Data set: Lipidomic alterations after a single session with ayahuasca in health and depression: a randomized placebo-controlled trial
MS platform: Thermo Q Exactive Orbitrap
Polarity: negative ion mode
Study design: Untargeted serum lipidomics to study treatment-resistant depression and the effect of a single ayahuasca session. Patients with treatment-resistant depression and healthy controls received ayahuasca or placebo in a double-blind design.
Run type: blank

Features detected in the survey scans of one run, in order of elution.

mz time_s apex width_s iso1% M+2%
353.014 787 1.2e6 24 24 -
202.997 787 1.0e6 25 - -
591.280 787 4.9e5 10 42 -
168.914 788 8.1e5 34 - -
158.975 788 1.8e6 103 - -
467.305 790 1.2e6 22 - -
519.279 790 1.0e6 18 - -
198.976 790 4.2e5 17 - -
469.284 790 1.8e6 24 - -
269.088 790 1.4e6 66 - -
159.066 790 1.1e6 110 - -
355.010 790 6.1e5 25 - -
229.108 790 5.9e5 114 - -
259.119 790 5.6e5 118 - -
470.279 790 4.8e5 16 - -
615.324 791 4.5e5 23 - -
280.979 792 6.3e5 13 - -
362.982 792 9.5e5 13 - -
390.001 792 4.3e5 14 - -
119.947 793 2.4e6 32 - -
194.956 793 2.3e6 38 - -
383.984 793 1.1e6 19 - -
173.045 793 1.1e6 85 - -
465.987 793 6.4e5 16 - -
141.011 793 4.6e5 11 - -
465.307 794 2.1e7 24 27 4
305.023 795 4.2e6 17 10 -
116.973 795 2.9e6 26 - -
118.970 795 1.0e6 27 - -
469.029 795 6.7e5 14 - -
520.971 795 6.6e5 13 - -
143.035 795 6.3e5 13 - -
239.054 795 4.2e5 10 - -
287.045 795 4.2e5 14 - -
143.991 795 2.8e6 22 - -
387.026 795 2.3e6 14 13 -
356.965 795 2.2e6 22 - -
545.015 795 2.1e6 18 16 -
157.051 795 2.0e6 14 8 -
438.968 795 1.5e6 17 12 30
